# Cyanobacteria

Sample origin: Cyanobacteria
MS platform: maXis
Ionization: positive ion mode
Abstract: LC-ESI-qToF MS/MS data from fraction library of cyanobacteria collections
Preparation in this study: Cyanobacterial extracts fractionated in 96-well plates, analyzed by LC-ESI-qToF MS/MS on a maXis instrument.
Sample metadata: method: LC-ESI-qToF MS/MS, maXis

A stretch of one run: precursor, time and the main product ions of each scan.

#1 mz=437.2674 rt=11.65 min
129.9926: 44.0; 133.0665: 50.0; 184.8972: 64.0; 186.0842: 52.0; 252.8799: 47.0; 303.9150: 50.0; 338.9485: 48.0; 397.2873: 57.0; 398.3271: 48.0; 434.2051: 49.0;
434.2825: 51.0; 435.2222: 100.0; 435.2814: 44.0; 435.3105: 57.0

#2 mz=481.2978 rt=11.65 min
158.9631: 27.4; 175.9495: 26.9; 226.9549: 30.5; 244.0168: 24.7; 254.1440: 23.7; 305.1443: 23.7; 395.1485: 23.7; 404.1223: 23.2; 438.4756: 23.7; 441.2960: 100.0;
443.3054: 25.8; 478.2773: 23.2; 478.3250: 26.3; 479.2831: 32.1

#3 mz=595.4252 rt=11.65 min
173.0817: 22.7; 198.0510: 22.7; 226.9512: 62.0; 228.9937: 24.0; 243.1255: 24.9; 252.8771: 45.8; 262.0943: 34.5; 314.0792: 25.3; 331.1746: 36.2; 362.9225: 47.2;
406.2170: 22.7; 430.9320: 23.1; 525.2903: 100.0; 538.5986: 25.8

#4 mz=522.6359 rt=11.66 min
112.0824: 35.3; 184.8850: 42.7; 244.0976: 37.3; 252.8723: 49.3; 270.2771: 32.7; 270.3130: 100.0; 297.3393: 32.7; 298.3352: 35.3; 318.1441: 32.7; 365.3927: 32.0;
390.9079: 41.3; 455.3068: 48.7; 464.5176: 32.7; 520.5677: 58.0

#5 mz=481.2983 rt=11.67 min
179.0858: 31.7; 256.2913: 28.9; 296.8866: 50.7; 311.7034: 46.5; 342.8576: 29.6; 354.8653: 29.6; 383.1843: 31.7; 413.4517: 35.2; 417.1458: 30.3; 421.1841: 30.3;
440.3066: 29.6; 441.2953: 100.0; 477.4855: 31.0; 479.2303: 32.4

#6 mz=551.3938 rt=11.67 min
122.0944: 87.5; 156.0737: 59.1; 199.1053: 51.1; 226.2588: 60.2; 271.2704: 52.3; 287.1418: 59.1; 298.3445: 67.0; 328.0079: 67.0; 333.2142: 68.1; 481.2664: 100.0;
483.2684: 82.9; 519.3386: 53.4; 548.5716: 65.9; 549.3595: 84.1

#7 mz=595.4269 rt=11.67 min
156.0762: 33.0; 158.9629: 50.0; 220.0997: 29.5; 226.9492: 38.6; 254.2709: 27.8; 314.2379: 32.4; 425.1822: 25.0; 431.9129: 27.3; 460.0042: 26.1; 470.2389: 26.1;
525.2872: 100.0; 539.5999: 37.5; 587.4048: 27.3; 592.6274: 25.6

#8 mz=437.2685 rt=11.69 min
132.9887: 59.1; 165.0107: 74.7; 184.8880: 100.0; 185.8864: 59.1; 214.2598: 69.9; 252.8707: 80.8; 257.8469: 71.1; 296.9830: 47.0; 321.2433: 51.8; 352.1459: 62.7;
371.1656: 56.6; 408.2213: 57.8; 434.2861: 90.4; 435.7637: 62.7

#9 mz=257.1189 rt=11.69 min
98.9602: 83.3; 133.0988: 79.2; 173.1108: 93.8; 185.1005: 85.4; 197.0808: 91.7; 214.1335: 100.0; 229.1536: 77.1; 255.1166: 93.8; 255.2240: 75.0

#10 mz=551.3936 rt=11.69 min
167.1545: 27.6; 256.2645: 29.4; 327.1512: 29.4; 463.2711: 28.2; 481.2555: 100.0; 482.2703: 30.0; 494.5720: 27.6; 503.2967: 27.0; 504.2479: 35.3; 507.4657: 35.9;
508.5959: 27.6; 547.6266: 26.5; 548.4139: 26.5; 548.5795: 47.6

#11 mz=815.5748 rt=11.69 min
158.9625: 55.2; 200.9546: 97.0; 216.9321: 39.6; 226.9493: 100.0; 227.9492: 36.6; 294.9392: 32.8; 297.0379: 34.3; 427.8621: 36.6; 444.9331: 32.8; 472.9191: 35.8;
482.9017: 34.3; 498.9037: 33.6; 648.3276: 33.6; 813.8038: 66.5

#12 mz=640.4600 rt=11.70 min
98.0379: 74.1; 115.9151: 64.2; 162.9926: 63.0; 283.2649: 85.2; 404.9112: 60.5; 405.1355: 71.6; 434.8794: 61.7; 506.9503: 88.9; 569.3336: 100.0; 570.3140: 71.6;
637.4224: 91.4; 638.2087: 88.9; 638.3275: 67.9; 638.4011: 86.4

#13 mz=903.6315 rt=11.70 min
158.9615: 33.9; 200.9602: 9.1; 216.9291: 9.6; 226.9504: 100.0; 265.9652: 20.0; 294.9434: 19.8; 362.9257: 26.6; 430.9117: 15.9; 498.9077: 12.1; 566.8837: 9.3;
606.2866: 13.7; 634.8766: 18.3; 702.8649: 18.5; 901.5325: 11.2

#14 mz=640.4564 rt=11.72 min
110.1072: 34.2; 151.9676: 30.2; 185.0819: 33.6; 226.9453: 69.8; 304.9646: 32.2; 357.1530: 36.2; 368.1950: 36.2; 459.0247: 32.9; 469.9297: 34.2; 489.1846: 32.2;
569.3149: 100.0; 606.9243: 34.9; 638.0646: 41.0; 638.2102: 85.3

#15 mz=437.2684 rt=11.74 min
121.0855: 37.0; 135.0021: 37.0; 175.0303: 30.3; 184.8935: 50.4; 214.2651: 46.2; 252.8745: 37.0; 320.8621: 100.0; 352.1393: 36.1; 354.3420: 32.8; 434.2542: 38.7;
434.2999: 35.3; 435.2228: 48.8; 435.2872: 53.8; 435.4616: 31.9

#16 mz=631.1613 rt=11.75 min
90.9769: 9.3; 158.9630: 45.6; 226.9512: 100.0; 294.9359: 20.6; 362.9261: 68.4; 430.9147: 46.1; 488.8768: 10.0; 498.9048: 24.4; 566.9110: 9.5; 595.3767: 9.6;
617.4277: 11.9; 628.3770: 13.8; 629.3303: 12.9; 629.4208: 9.3

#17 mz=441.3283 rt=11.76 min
156.1412: 20.7; 185.0816: 21.6; 304.9781: 34.1; 315.1076: 42.3; 335.1136: 24.0; 371.2131: 22.6; 373.1632: 20.2; 423.4451: 22.6; 438.2383: 100.0; 438.4993: 83.1;
439.1517: 24.0; 439.2491: 41.4; 439.3411: 34.6; 439.5062: 30.3

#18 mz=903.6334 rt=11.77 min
158.9609: 13.3; 226.9506: 100.0; 265.9591: 25.1; 362.9227: 28.1; 430.9146: 17.0; 431.9179: 14.3; 498.8893: 23.0; 566.8837: 28.9; 594.2789: 13.9; 634.8753: 28.9;
635.8675: 14.6; 702.8568: 16.2; 770.8447: 24.2; 838.8356: 24.4

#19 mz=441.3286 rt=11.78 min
158.9662: 25.7; 197.2041: 24.8; 286.3004: 21.6; 287.1495: 23.9; 307.1194: 22.5; 315.1613: 36.2; 334.1350: 24.8; 371.2252: 25.7; 438.0939: 23.4; 438.2336: 73.4;
438.2980: 26.6; 438.5047: 100.0; 439.2376: 33.5; 439.5046: 32.6

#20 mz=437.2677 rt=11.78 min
236.9944: 62.2; 252.9029: 50.0; 265.9634: 62.2; 268.9625: 50.0; 301.0670: 46.3; 320.8639: 87.8; 357.1454: 53.6; 366.1323: 64.6; 371.1598: 97.5; 394.3868: 52.4;
402.2618: 46.3; 434.2944: 100.0; 435.2270: 57.3; 435.3494: 89.0

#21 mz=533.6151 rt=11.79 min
129.9858: 16.0; 158.9670: 19.5; 226.9510: 100.0; 255.2945: 14.9; 265.9636: 35.0; 273.1295: 14.0; 282.0639: 15.2; 362.9221: 14.6; 394.2051: 14.3; 455.3170: 16.3;
463.8376: 15.2; 531.2982: 14.3; 531.3444: 20.1; 531.5228: 14.9

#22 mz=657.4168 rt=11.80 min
129.9863: 55.4; 165.0852: 57.8; 226.9487: 56.6; 430.9062: 89.2; 452.9910: 69.9; 486.2273: 56.6; 493.5469: 59.0; 524.8282: 72.3; 535.1459: 59.0; 556.3748: 66.2;
605.9051: 86.8; 618.9246: 63.8; 654.4384: 100.0; 655.3320: 57.8

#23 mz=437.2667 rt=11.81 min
151.0275: 66.7; 166.0893: 66.7; 214.2451: 66.7; 227.2099: 76.7; 278.1448: 68.3; 300.9581: 75.0; 301.2032: 78.4; 311.9370: 70.0; 371.1630: 100.0; 380.1466: 73.4;
381.1987: 71.7; 400.2617: 73.4; 403.4968: 70.0; 435.2609: 76.7

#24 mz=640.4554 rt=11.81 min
132.9869: 49.2; 158.9640: 51.8; 226.9503: 63.0; 265.9595: 50.0; 271.1540: 41.4; 283.1684: 40.5; 283.2653: 64.7; 293.1493: 42.2; 300.9719: 41.4; 557.4795: 46.6;
569.3217: 75.0; 570.3222: 100.0; 603.8657: 52.6; 638.6069: 44.0

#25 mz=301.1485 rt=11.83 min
110.8497: 65.1; 133.0923: 43.0; 134.1019: 61.6; 170.0798: 51.1; 171.0387: 48.8; 197.1176: 59.3; 223.1308: 66.3; 240.2496: 46.5; 252.8713: 59.3; 255.1992: 46.5;
283.1678: 54.6; 299.1075: 87.2; 299.1859: 100.0; 299.2220: 59.3

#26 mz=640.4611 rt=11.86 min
129.9816: 61.0; 158.9639: 40.4; 160.9844: 51.9; 184.2056: 41.2; 226.9502: 54.9; 233.9803: 38.2; 243.1245: 45.0; 282.3175: 49.6; 284.2734: 37.4; 507.1332: 45.8;
514.8439: 36.6; 570.3116: 100.0; 638.2079: 43.5; 638.5212: 57.2

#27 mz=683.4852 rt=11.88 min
90.9767: 42.2; 158.9656: 52.6; 200.1008: 44.0; 215.0868: 44.0; 226.9481: 100.0; 240.1873: 38.0; 243.1165: 38.0; 282.1836: 44.8; 362.9202: 48.3; 560.2949: 40.5;
613.3381: 57.8; 679.5292: 39.7; 680.4678: 66.4; 681.3908: 39.7

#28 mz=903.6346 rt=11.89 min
158.9654: 8.3; 226.9511: 100.0; 265.9616: 10.3; 293.1958: 8.2; 311.3000: 13.3; 362.9241: 11.4; 406.9639: 8.2; 430.9121: 22.5; 498.9009: 11.1; 566.8821: 16.2;
634.8699: 21.8; 702.8582: 18.5; 767.3413: 10.7; 770.8413: 28.1

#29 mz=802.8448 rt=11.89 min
158.9620: 11.4; 226.9505: 100.0; 255.1573: 9.3; 265.9643: 9.5; 359.0576: 10.7; 362.9217: 41.9; 430.9140: 48.4; 441.3041: 8.8; 465.2252: 9.5; 485.2834: 9.5;
498.9000: 36.8; 667.8329: 17.9; 799.4807: 12.2; 800.4823: 13.3

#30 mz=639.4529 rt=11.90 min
129.9884: 36.0; 158.9610: 54.4; 226.9446: 76.8; 265.9631: 62.4; 300.9847: 38.4; 362.9330: 60.0; 401.9222: 40.0; 432.9028: 42.4; 437.8268: 48.0; 494.5768: 36.0;
569.3164: 100.0; 570.2300: 40.8; 604.8714: 41.6; 637.3929: 91.2

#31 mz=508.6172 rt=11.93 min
107.9673: 63.1; 171.0625: 55.3; 197.9766: 63.1; 248.1635: 51.3; 324.8893: 52.6; 365.2010: 52.6; 435.2924: 48.7; 438.2419: 50.0; 441.3048: 93.4; 442.3009: 54.0;
469.3293: 100.0; 505.5240: 88.2; 506.5182: 71.1; 507.0702: 54.0

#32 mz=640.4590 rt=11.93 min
122.0995: 19.0; 158.9647: 23.0; 197.9728: 23.8; 226.9539: 100.0; 265.9600: 19.5; 357.8988: 21.6; 367.2229: 19.5; 410.3366: 19.5; 430.9318: 26.0; 488.8691: 20.3;
569.3120: 36.4; 570.3165: 32.5; 637.4084: 25.5; 638.5946: 35.1

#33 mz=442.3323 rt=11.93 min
262.8599: 53.3; 275.1146: 46.7; 296.3264: 58.7; 304.9724: 49.4; 314.1974: 46.7; 315.1576: 72.0; 371.2223: 53.3; 372.1660: 57.4; 395.2854: 53.3; 396.3542: 49.4;
399.2512: 56.0; 439.2427: 100.0; 439.4740: 54.7; 440.2420: 66.7

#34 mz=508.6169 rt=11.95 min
156.1366: 29.5; 232.9806: 38.6; 257.1358: 33.5; 265.9606: 29.5; 276.7956: 29.5; 381.1984: 31.8; 441.2981: 100.0; 442.2989: 43.2; 464.7343: 35.2; 469.3307: 31.3;
471.1867: 29.5; 505.3003: 38.6; 505.3346: 47.1; 506.5256: 29.5

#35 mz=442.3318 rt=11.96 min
219.0864: 67.5; 226.9488: 71.4; 231.1316: 50.7; 274.0975: 59.7; 294.9370: 51.9; 295.1899: 55.8; 304.1385: 66.2; 405.2851: 64.9; 406.7124: 55.8; 410.8603: 76.6;
439.2413: 61.0; 440.2900: 100.0; 440.6554: 53.2; 440.7556: 51.9

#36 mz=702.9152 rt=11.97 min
158.9639: 21.7; 226.9514: 71.9; 271.0767: 7.1; 362.9245: 34.2; 430.9139: 100.0; 431.9273: 8.1; 432.9207: 5.9; 498.9042: 25.4; 499.8963: 7.3; 566.8881: 27.2;
634.8710: 10.4; 699.4688: 7.8; 701.3896: 12.6; 702.9179: 5.9

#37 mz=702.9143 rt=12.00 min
158.9625: 26.3; 226.9503: 58.6; 226.9877: 9.8; 271.0785: 7.6; 294.9403: 12.4; 362.9251: 40.2; 430.9142: 100.0; 431.9178: 12.7; 498.8951: 36.0; 566.8919: 12.0;
632.8898: 6.1; 699.4194: 8.3; 701.3956: 20.1; 702.9192: 7.6

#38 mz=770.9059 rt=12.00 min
90.9746: 12.0; 158.9636: 32.5; 226.9518: 100.0; 227.9604: 15.4; 228.9590: 14.2; 294.9397: 11.8; 362.9233: 17.8; 363.9277: 10.2; 430.9107: 25.3; 498.8978: 23.8;
499.9117: 12.0; 566.8872: 34.3; 634.8762: 12.6; 702.8506: 10.5

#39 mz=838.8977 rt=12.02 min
158.9639: 40.0; 226.9508: 100.0; 260.9280: 8.6; 282.2854: 7.5; 294.0020: 7.5; 362.9275: 31.1; 430.9115: 28.5; 498.9050: 14.1; 566.8872: 31.1; 634.8687: 21.2;
636.8761: 10.3; 702.8606: 19.2; 771.4818: 7.6; 773.4207: 8.0

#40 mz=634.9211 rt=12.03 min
158.9650: 58.3; 184.9824: 9.2; 199.0000: 9.9; 226.9514: 100.0; 231.0988: 9.9; 362.9248: 78.0; 394.9060: 10.7; 430.9109: 59.7; 431.9197: 12.6; 498.9074: 24.2;
565.9453: 11.4; 569.3165: 18.9; 632.1095: 9.2; 633.3952: 14.6

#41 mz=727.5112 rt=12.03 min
103.0582: 29.0; 119.0837: 63.6; 133.0674: 46.9; 158.9643: 51.8; 226.9531: 100.0; 252.8812: 31.5; 378.9066: 30.9; 401.2302: 30.2; 657.3620: 48.8; 681.4727: 40.7;
682.4588: 29.0; 685.4354: 66.0; 686.4436: 29.0; 725.4165: 29.0

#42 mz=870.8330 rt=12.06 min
226.9506: 100.0; 265.9623: 14.0; 294.9546: 11.9; 362.9267: 14.4; 363.9254: 8.4; 393.1127: 8.8; 430.9104: 20.5; 456.2635: 9.3; 473.1115: 11.0; 498.9007: 11.6;
566.8937: 24.1; 567.8948: 9.7; 635.8787: 10.1; 702.8612: 15.5

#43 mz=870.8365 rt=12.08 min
158.9655: 26.1; 159.9616: 14.7; 226.9513: 100.0; 227.9553: 10.9; 243.9345: 9.8; 345.1108: 9.8; 362.9242: 18.2; 390.8511: 10.3; 430.9127: 46.4; 489.0494: 10.0;
498.8985: 16.2; 566.8878: 48.3; 663.9166: 10.9; 800.8688: 10.9

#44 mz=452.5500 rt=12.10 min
166.0893: 100.0; 202.2097: 52.1; 215.2657: 75.4; 228.2718: 88.4; 242.2930: 63.8; 329.1784: 71.0; 380.1543: 55.1; 387.0406: 65.2; 413.2683: 55.1; 417.2660: 68.1;
419.2600: 75.4; 438.3697: 65.2; 450.2249: 55.1; 450.9825: 60.8

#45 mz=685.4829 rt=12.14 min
175.9536: 4.9; 226.9522: 23.8; 239.0984: 5.4; 246.1057: 5.7; 247.1213: 5.6; 265.9536: 7.6; 269.1073: 5.9; 295.1259: 5.0; 355.0572: 5.9; 431.0905: 6.6;
446.2969: 5.4; 446.8898: 5.0; 682.8135: 6.2; 683.4323: 100.0

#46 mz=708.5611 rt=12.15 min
226.9501: 31.8; 331.2294: 13.2; 439.2073: 24.6; 495.2608: 100.0; 496.2682: 68.7; 551.3261: 42.4; 552.3322: 18.7; 553.3521: 14.3; 607.3911: 31.6; 639.4075: 12.8;
663.4557: 44.8; 664.4547: 38.9; 706.1328: 18.9; 706.5016: 17.3

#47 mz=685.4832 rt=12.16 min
158.9631: 4.5; 226.9488: 16.3; 239.0918: 5.9; 265.9693: 5.6; 357.0610: 6.3; 358.2415: 4.3; 359.0215: 4.6; 430.9220: 7.0; 461.0345: 5.6; 551.8468: 4.3;
634.8808: 5.0; 665.4611: 5.9; 682.4257: 4.5; 683.4320: 100.0

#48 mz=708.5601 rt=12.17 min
226.9552: 7.5; 265.9621: 10.8; 439.2023: 30.1; 440.2077: 15.5; 495.2644: 100.0; 496.2693: 34.8; 497.2703: 8.6; 551.3284: 73.3; 552.3317: 33.3; 607.3884: 28.8;
608.3820: 15.1; 663.4536: 78.7; 664.4619: 37.0; 665.4575: 11.7

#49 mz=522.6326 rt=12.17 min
182.8935: 30.6; 242.2962: 32.6; 270.3201: 57.1; 284.2947: 30.6; 299.3449: 30.6; 320.8617: 51.7; 328.8682: 30.6; 436.2935: 31.3; 438.5032: 36.0; 439.1535: 38.8;
485.2862: 31.3; 486.7903: 36.7; 519.3300: 36.0; 520.5516: 100.0

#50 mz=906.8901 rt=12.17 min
158.9633: 16.9; 226.9500: 100.0; 227.9544: 13.4; 241.1779: 12.6; 265.9612: 12.8; 362.9172: 18.1; 430.9081: 15.5; 498.9021: 21.0; 566.8871: 11.4; 634.8684: 37.4;
702.8552: 24.3; 770.8531: 24.8; 903.5582: 16.6; 904.5649: 12.0

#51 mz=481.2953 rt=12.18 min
158.9666: 56.0; 191.8926: 27.5; 202.0797: 25.5; 226.1195: 26.0; 226.2482: 23.5; 226.9461: 36.5; 273.1170: 23.5; 380.1972: 22.5; 441.2995: 100.0; 442.2237: 36.0;
442.2992: 41.0; 479.1639: 23.5; 479.2559: 35.0; 479.4122: 22.5

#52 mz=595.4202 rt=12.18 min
155.0645: 52.8; 158.9672: 50.0; 226.9461: 43.4; 254.2870: 63.2; 283.2589: 42.5; 284.1236: 42.5; 311.9337: 44.3; 320.8919: 43.4; 326.8865: 44.3; 362.9319: 100.0;
461.0346: 47.2; 462.1305: 48.1; 525.2893: 71.7; 593.4031: 55.7

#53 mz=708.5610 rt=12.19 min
383.1436: 3.9; 439.2014: 30.2; 440.2027: 5.8; 495.2647: 100.0; 496.2667: 25.4; 497.2660: 7.2; 551.3264: 50.2; 552.3298: 19.2; 553.3358: 4.0; 607.3879: 9.6;
608.3929: 8.6; 663.4505: 56.0; 664.4540: 23.8; 665.4612: 5.6

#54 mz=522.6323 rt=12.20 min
177.1111: 38.2; 185.8939: 45.8; 185.9143: 43.2; 252.9667: 45.8; 270.3172: 100.0; 320.8672: 54.2; 330.8393: 46.6; 449.2011: 38.2; 455.3104: 67.8; 472.9293: 55.9;
503.3122: 49.1; 519.3705: 41.5; 520.3518: 41.5; 520.5746: 90.7

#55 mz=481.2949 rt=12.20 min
133.0856: 46.8; 175.9558: 43.6; 184.0335: 44.7; 210.1177: 56.4; 226.9561: 72.3; 256.2560: 53.2; 265.9692: 46.8; 312.0741: 43.6; 415.1956: 53.2; 425.2748: 57.5;
441.2983: 100.0; 463.6501: 54.3; 479.2775: 53.2; 479.3331: 50.0

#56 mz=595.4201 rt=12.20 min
158.9627: 49.7; 217.1030: 24.4; 226.9494: 55.3; 283.3190: 22.3; 296.3450: 22.3; 320.9167: 28.4; 362.9234: 38.1; 464.5202: 40.6; 523.3187: 23.3; 525.2796: 100.0;
525.8253: 32.5; 526.2915: 41.6; 538.5890: 24.4; 593.3674: 23.9

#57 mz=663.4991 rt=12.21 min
226.9505: 29.6; 362.9253: 31.4; 383.1367: 34.5; 430.9100: 22.2; 439.2016: 79.8; 440.2045: 19.9; 495.2634: 100.0; 496.2641: 22.8; 497.2832: 11.7; 498.8936: 11.9;
551.3221: 18.0; 595.3730: 14.6; 607.3913: 42.7; 608.3954: 14.9

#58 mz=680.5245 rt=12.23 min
406.9519: 6.5; 439.2002: 30.5; 440.2042: 13.3; 495.2639: 87.5; 496.2684: 32.6; 551.3268: 33.3; 552.3299: 11.2; 607.3855: 15.8; 613.3419: 7.2; 663.4524: 100.0;
664.4531: 46.1; 665.4627: 10.1; 666.4536: 6.6; 678.4796: 8.2

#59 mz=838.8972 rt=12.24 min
158.9628: 10.8; 173.0773: 74.6; 174.0821: 11.4; 176.1415: 7.9; 226.9504: 100.0; 294.9369: 6.8; 362.9242: 12.3; 430.9082: 11.0; 566.8846: 19.6; 634.8725: 20.1;
635.8779: 7.9; 702.8653: 31.8; 770.8491: 6.3; 771.4832: 7.9

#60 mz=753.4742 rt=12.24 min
94.0637: 20.1; 158.9650: 8.5; 226.9505: 23.9; 315.1999: 6.3; 362.9229: 7.3; 420.7650: 6.6; 522.3088: 6.5; 663.4387: 7.1; 683.4315: 11.5; 685.4344: 100.0;
685.5090: 6.3; 686.4348: 58.1; 687.4431: 8.6; 751.4997: 8.6

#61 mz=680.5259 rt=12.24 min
383.1402: 6.1; 384.1454: 5.3; 439.2008: 21.0; 440.2062: 11.4; 495.2638: 100.0; 496.2690: 22.8; 497.2700: 5.9; 551.3254: 40.8; 552.3300: 8.4; 607.3908: 10.9;
608.3867: 12.2; 663.4522: 82.9; 664.4561: 36.5; 665.4623: 15.9

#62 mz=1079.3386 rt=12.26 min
158.9635: 39.0; 265.9653: 39.8; 362.9315: 39.0; 401.9461: 27.7; 417.1971: 18.6; 419.2798: 48.9; 421.2340: 28.0; 430.9130: 26.9; 498.8985: 25.0; 513.1996: 21.2;
702.8635: 25.0; 945.8475: 19.3; 1076.2238: 22.4; 1077.2612: 100.0

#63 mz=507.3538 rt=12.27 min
133.0805: 29.8; 172.1104: 29.8; 200.1750: 28.0; 226.9492: 36.0; 287.1402: 26.7; 293.1461: 34.8; 300.9860: 27.3; 305.0350: 31.7; 430.8990: 26.7; 437.2325: 100.0;
441.2939: 46.0; 504.3265: 28.6; 505.2925: 47.8; 505.7978: 32.3

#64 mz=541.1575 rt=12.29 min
129.9860: 55.7; 202.9349: 40.8; 226.9529: 48.3; 254.2837: 33.3; 265.9571: 53.1; 301.0584: 32.6; 339.1669: 32.0; 401.9416: 52.4; 505.0941: 46.3; 538.5862: 39.4;
539.2747: 100.0; 539.3144: 79.6; 539.3630: 35.4; 539.5957: 40.1

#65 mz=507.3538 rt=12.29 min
215.0849: 35.9; 255.9346: 40.7; 265.9615: 38.6; 302.9603: 35.9; 335.9680: 35.2; 429.1122: 35.9; 433.2855: 35.9; 437.2327: 100.0; 438.2354: 55.2; 504.3353: 91.7;
504.5123: 63.5; 505.2205: 58.6; 505.3197: 42.8; 505.5560: 36.5

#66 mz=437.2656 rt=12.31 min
122.0927: 35.8; 218.9037: 26.1; 300.0161: 25.6; 300.9759: 26.7; 353.1147: 30.7; 368.2755: 26.1; 371.1650: 26.7; 399.1871: 26.1; 419.1903: 29.0; 434.2862: 60.8;
434.7563: 29.0; 435.1734: 27.3; 435.2201: 43.8; 435.2888: 100.0

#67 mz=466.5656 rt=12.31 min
134.9675: 41.0; 158.9651: 44.4; 226.9520: 65.0; 242.2865: 42.7; 265.9609: 79.5; 375.1964: 49.6; 383.1548: 42.7; 396.9282: 66.7; 399.0205: 41.9; 401.9334: 41.9;
427.2867: 46.2; 463.2772: 71.8; 463.7774: 100.0; 464.5454: 55.5

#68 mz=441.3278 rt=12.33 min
144.0788: 33.6; 153.0590: 25.1; 186.2183: 25.1; 212.1445: 21.8; 243.9590: 20.8; 287.0590: 20.4; 315.1630: 28.0; 371.1568: 23.2; 374.2223: 22.3; 437.2376: 41.7;
438.2382: 100.0; 438.5105: 32.7; 439.2437: 43.6; 439.4904: 21.8

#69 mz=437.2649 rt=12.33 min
166.0072: 61.9; 172.1154: 77.8; 210.1581: 65.1; 214.2509: 69.8; 252.8753: 63.5; 302.2296: 66.6; 317.2130: 79.4; 349.1850: 66.6; 371.3293: 71.4; 390.8588: 63.5;
398.1545: 65.1; 434.1884: 85.7; 434.2837: 100.0; 435.3075: 90.4

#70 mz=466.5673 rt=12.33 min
151.0641: 26.8; 158.9621: 37.6; 185.0796: 25.3; 197.9205: 25.8; 214.2450: 26.2; 226.9518: 41.6; 242.2931: 24.3; 265.9625: 100.0; 351.2480: 26.8; 407.1378: 28.2;
463.2991: 41.6; 463.7753: 54.0; 463.8299: 30.2; 464.3113: 39.1

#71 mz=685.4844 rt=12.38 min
101.0599: 4.5; 165.0369: 4.5; 229.1032: 4.5; 265.9788: 6.1; 267.0573: 4.5; 271.1505: 4.6; 383.8253: 4.5; 430.9102: 11.5; 432.9205: 4.7; 486.8512: 4.4;
494.5516: 4.6; 539.2745: 4.5; 682.4177: 5.1; 683.4327: 100.0

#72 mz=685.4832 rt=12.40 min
122.0974: 8.9; 129.9901: 6.2; 209.0781: 6.6; 226.0688: 7.9; 226.9499: 15.4; 243.9509: 8.1; 265.9653: 6.7; 276.9352: 6.2; 282.0782: 6.4; 290.1118: 7.3;
430.9120: 7.1; 548.8877: 6.0; 658.0190: 6.2; 683.4349: 100.0

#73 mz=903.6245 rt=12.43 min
152.1473: 9.9; 158.9650: 15.1; 226.9517: 100.0; 270.9763: 9.2; 294.9426: 14.4; 362.9241: 29.6; 396.4301: 10.4; 430.9189: 28.4; 495.5578: 10.0; 498.8965: 15.7;
575.2638: 10.9; 634.8791: 40.5; 662.3138: 12.5; 770.8571: 19.2

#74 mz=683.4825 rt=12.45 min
107.0739: 41.9; 177.1139: 41.9; 226.9519: 100.0; 294.9852: 57.2; 302.8667: 42.9; 379.9152: 41.9; 419.2337: 49.5; 487.2865: 54.3; 507.5667: 44.8; 613.3461: 50.5;
614.3506: 65.7; 645.5067: 45.7; 651.3742: 43.8; 681.4079: 61.0

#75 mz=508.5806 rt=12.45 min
180.0842: 13.3; 239.9664: 11.5; 243.1294: 14.1; 284.2880: 22.2; 341.9208: 12.0; 371.1686: 12.5; 374.1686: 12.8; 437.2229: 15.9; 439.1559: 11.5; 441.2931: 31.6;
442.2937: 16.7; 453.7906: 12.0; 469.3431: 17.5; 508.5735: 100.0

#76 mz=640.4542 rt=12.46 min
132.9893: 60.0; 135.1180: 64.5; 226.9556: 100.0; 274.1407: 58.9; 299.0558: 54.5; 311.2909: 66.7; 333.2054: 58.9; 401.9756: 52.2; 430.9338: 64.5; 573.3439: 52.2;
574.8362: 54.5; 583.8787: 57.8; 620.6104: 62.2; 637.2724: 52.2

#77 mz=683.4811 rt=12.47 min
158.9641: 33.7; 168.9559: 34.3; 226.9498: 100.0; 265.0131: 32.6; 265.9622: 48.2; 362.9247: 61.0; 431.9200: 30.2; 517.2195: 29.7; 613.3422: 46.0; 614.3621: 50.0;
616.8196: 29.7; 664.4533: 40.1; 680.4617: 30.8; 681.3605: 33.7

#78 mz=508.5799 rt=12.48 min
226.9493: 11.2; 240.9355: 9.3; 256.2575: 43.7; 306.9984: 8.2; 311.3157: 8.2; 381.1869: 10.0; 422.2565: 8.9; 437.2388: 18.5; 438.2536: 12.8; 441.2906: 18.9;
442.2994: 19.4; 466.4957: 13.5; 475.3519: 8.0; 508.5748: 100.0

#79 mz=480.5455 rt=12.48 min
158.9592: 35.7; 226.9491: 54.6; 228.2292: 93.7; 229.2302: 32.9; 256.2631: 100.0; 311.2085: 36.4; 383.8845: 33.6; 401.9918: 30.1; 428.3708: 30.8; 432.3460: 35.0;
441.2954: 76.3; 446.2796: 34.3; 458.7492: 30.1; 477.3179: 37.8

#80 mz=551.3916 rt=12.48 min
120.9961: 47.2; 226.9587: 77.9; 298.3441: 43.3; 418.9225: 46.5; 465.2370: 55.1; 465.5335: 40.2; 481.2621: 100.0; 482.2860: 43.3; 483.2843: 54.3; 492.5368: 62.2;
504.2865: 41.7; 508.5448: 66.1; 509.5505: 41.7; 549.5778: 41.7

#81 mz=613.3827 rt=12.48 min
108.0783: 61.0; 134.9979: 68.3; 136.1238: 54.9; 142.0608: 61.0; 173.0934: 62.2; 282.3122: 56.1; 337.8564: 65.9; 362.9286: 86.6; 371.1382: 59.8; 456.8419: 58.5;
478.9247: 64.6; 610.6519: 56.1; 611.3500: 100.0; 611.4178: 97.6

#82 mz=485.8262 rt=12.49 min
129.9958: 41.7; 216.9216: 100.0; 259.0735: 43.5; 278.8857: 40.7; 309.1672: 50.0; 311.2841: 60.2; 319.1283: 67.6; 325.3811: 43.5; 353.0558: 41.7; 384.1964: 41.7;
442.3095: 58.3; 482.7994: 47.2; 483.2639: 46.3; 484.2856: 47.2

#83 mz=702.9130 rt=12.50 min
158.9643: 19.9; 226.9503: 100.0; 265.9620: 5.5; 294.9371: 10.6; 362.9243: 51.8; 401.9398: 11.3; 430.9131: 91.4; 431.9139: 11.2; 432.9071: 10.8; 498.8988: 29.1;
566.8852: 30.8; 634.8746: 11.5; 699.4180: 5.5; 701.4006: 11.4

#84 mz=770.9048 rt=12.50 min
73.0249: 7.7; 158.9653: 22.5; 226.9503: 100.0; 265.9615: 7.5; 294.9375: 7.5; 320.8636: 6.6; 362.9254: 35.3; 430.9137: 44.9; 431.9130: 13.9; 498.9002: 41.7;
566.8865: 33.2; 634.8736: 25.9; 635.8743: 7.8; 702.8566: 8.7

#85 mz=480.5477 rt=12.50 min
186.8898: 22.2; 228.2430: 25.8; 256.2622: 100.0; 257.2620: 23.2; 258.2638: 24.2; 275.0839: 22.2; 313.3271: 24.7; 387.3934: 23.2; 441.2968: 45.4; 442.2944: 41.8;
470.4622: 23.2; 473.3756: 31.5; 477.2904: 26.3; 478.5367: 36.1

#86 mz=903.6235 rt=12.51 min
158.9609: 19.3; 203.0654: 7.4; 226.9510: 100.0; 265.9649: 8.3; 294.9370: 13.0; 362.9291: 29.4; 398.8320: 7.1; 430.9123: 28.7; 498.8982: 10.3; 566.8892: 22.1;
624.8762: 7.9; 634.8816: 28.9; 702.8573: 8.6; 770.8540: 18.1

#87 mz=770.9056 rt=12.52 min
158.9743: 33.9; 226.9671: 100.0; 227.9717: 9.7; 294.9589: 12.1; 362.9511: 36.1; 430.9436: 65.4; 498.9357: 41.0; 537.9369: 6.2; 566.9279: 33.4; 634.9155: 32.5;
635.9129: 4.9; 660.2617: 4.8; 702.9147: 10.9; 770.8969: 6.1

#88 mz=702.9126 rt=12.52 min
158.9740: 33.0; 226.9653: 82.5; 227.9675: 7.4; 228.9766: 7.1; 294.9628: 9.1; 362.9507: 33.3; 430.9435: 100.0; 431.9445: 7.4; 498.9359: 31.2; 537.9600: 6.8;
566.9289: 17.0; 641.6248: 7.6; 678.8336: 6.5; 699.2618: 7.2
